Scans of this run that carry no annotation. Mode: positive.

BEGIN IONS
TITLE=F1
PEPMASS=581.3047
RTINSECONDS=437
217.1085 1
226.9490 1
270.9971 1
407.2178 1
415.4056 1
421.2399 4
422.2465 2
435.2526 1
437.1892 1
452.2174 1
465.2301 1
467.3629 1
479.2444 2
481.2462 1
493.2642 2
494.2673 6
495.2707 1
496.2780 1
507.2719 1
508.2758 1
511.7364 1
524.2387 1
553.2784 6
554.2845 3
555.2816 1
578.8638 1
579.3588 1
581.3114 100
END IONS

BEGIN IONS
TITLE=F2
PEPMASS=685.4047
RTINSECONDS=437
115.0389 2
145.0652 2
211.0931 3
231.1530 2
239.2370 4
243.0833 4
313.2681 4
338.2067 2
349.2308 3
415.1608 3
429.1750 9
430.1756 4
457.1954 3
470.2882 2
484.3556 3
497.3085 18
498.3097 5
523.3589 3
524.3661 2
541.2941 4
569.3500 3
635.3127 2
668.3394 2
681.3998 3
683.2766 2
683.4258 8
683.5576 2
685.4116 100
END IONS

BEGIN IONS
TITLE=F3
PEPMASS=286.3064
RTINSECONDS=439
54.9783 4
107.0535 4
144.1041 4
145.1012 3
175.0468 4
204.1492 3
220.9372 4
228.0979 4
232.2073 3
241.1262 3
241.1633 4
248.1960 3
267.1643 4
268.2063 3
268.3258 2
268.7868 3
284.2960 8
284.3325 16
286.3106 100
END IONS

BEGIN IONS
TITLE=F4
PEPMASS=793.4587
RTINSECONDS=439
163.1280 9
213.1617 9
275.1973 9
299.2766 11
308.0616 10
331.2990 9
367.2487 11
369.2654 11
377.1801 10
469.2810 13
470.2811 10
497.2794 9
499.3765 9
527.2551 11
565.3395 9
599.0144 9
661.8567 10
696.0878 10
707.4030 10
763.4557 10
772.5602 11
777.4850 11
789.4771 10
789.5416 32
790.4395 11
790.5585 27
791.5471 18
793.4703 100
END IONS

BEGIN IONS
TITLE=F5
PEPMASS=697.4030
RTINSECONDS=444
90.9734 6
111.0795 8
149.0961 8
179.1175 9
185.1177 7
223.0995 6
241.1292 7
247.2060 8
280.1521 6
285.2439 10
302.9720 7
312.2115 6
313.2693 10
319.2633 8
326.1889 7
337.2812 7
376.1970 6
383.2946 6
439.1456 6
441.1772 7
445.8611 8
497.1416 7
497.2982 11
498.3022 7
521.7805 6
560.2964 8
695.2070 7
697.4097 100
END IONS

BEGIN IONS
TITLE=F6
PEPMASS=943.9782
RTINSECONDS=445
203.0529 9
226.9536 8
239.2353 8
245.1482 12
285.2319 10
294.9402 8
327.9600 8
330.9150 8
332.2269 11
354.9159 8
406.3686 8
469.9222 8
496.2590 9
498.7628 10
533.3325 9
603.4895 8
604.4824 9
667.3878 8
710.4174 9
741.4052 8
743.8025 11
850.5989 9
868.1843 9
873.3233 9
875.7306 12
899.4685 8
941.4488 12
943.9896 100
END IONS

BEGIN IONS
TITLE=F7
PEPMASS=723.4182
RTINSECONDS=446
109.1019 7
133.1063 7
226.9720 8
243.0833 11
277.1439 6
301.1653 9
313.2791 18
314.2804 10
359.6976 6
403.7049 6
408.1077 6
439.3501 11
460.1622 6
476.1991 6
496.2235 6
539.3957 10
539.4493 6
540.3972 11
558.4114 10
630.8857 6
655.3916 7
689.5497 7
690.5012 7
700.4687 8
714.8326 6
721.4074 8
721.4570 13
723.4272 100
END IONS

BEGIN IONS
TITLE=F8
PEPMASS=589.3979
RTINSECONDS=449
159.0809 5
193.0899 6
247.1276 6
259.1409 5
277.2247 6
279.1902 20
285.2419 9
288.9243 7
295.2339 7
330.1837 5
333.1998 15
334.2220 7
346.2662 6
351.1088 6
356.3268 7
390.2381 8
406.2278 8
416.2575 5
432.1166 6
449.3390 5
489.2206 6
508.6699 6
545.2241 6
554.3616 6
569.1548 5
587.3860 13
587.8478 6
589.4047 100
END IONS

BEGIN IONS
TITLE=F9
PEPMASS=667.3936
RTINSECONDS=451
109.0269 2
128.0505 2
189.1278 2
202.0867 2
211.2072 2
222.1104 2
250.2254 2
252.1559 1
259.1729 2
284.9224 1
285.2384 5
313.2706 2
335.2298 2
339.2210 1
340.3253 2
369.2686 2
422.3094 2
439.1917 5
469.2759 7
470.2760 6
505.3398 2
533.4008 2
617.4990 2
663.3990 2
664.3978 2
665.0341 2
665.4340 2
667.4009 100
END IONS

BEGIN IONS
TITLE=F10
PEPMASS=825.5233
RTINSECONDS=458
174.9361 9
183.0625 8
213.1469 9
226.9478 17
238.0391 10
261.1891 10
265.0471 8
298.0586 9
301.1616 10
335.8862 8
347.1742 8
374.2306 8
409.1575 9
497.3122 12
498.3010 21
518.8441 11
539.2686 9
542.2168 10
570.2950 13
641.3749 10
692.1752 8
778.5587 11
821.5019 32
822.0096 9
822.4992 19
823.4432 11
823.5087 65
825.5351 100
END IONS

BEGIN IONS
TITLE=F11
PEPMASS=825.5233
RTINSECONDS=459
193.1286 10
226.9508 12
282.9136 9
304.9670 8
337.1823 8
351.2099 13
460.1660 8
482.1281 10
497.3113 17
498.3249 13
531.3297 8
569.3066 16
601.8228 9
627.4653 8
641.3765 12
646.3004 9
683.3800 8
709.4091 9
764.3954 8
781.2598 9
821.4991 30
822.0087 8
822.4040 8
822.5049 14
823.3785 15
823.5167 32
823.6088 8
825.5339 100
END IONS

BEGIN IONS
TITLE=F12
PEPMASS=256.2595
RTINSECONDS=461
84.1179 2
109.1081 3
116.1066 3
135.1115 3
137.0944 3
149.1349 3
153.1329 3
163.1508 4
165.1193 3
168.1509 2
177.1120 3
180.1364 3
189.1596 3
193.2061 2
207.1774 2
213.0714 3
214.9261 3
215.0691 3
224.0011 3
233.0267 3
236.9411 3
237.1433 3
239.1582 2
254.1701 2
256.2634 100
END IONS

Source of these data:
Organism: Cyanobacteria
MS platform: maXis
Preparation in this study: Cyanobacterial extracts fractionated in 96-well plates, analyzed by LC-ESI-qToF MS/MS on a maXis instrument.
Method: LC-ESI-qToF MS/MS, maXis
Dataset: Cyanobacteria
Accession: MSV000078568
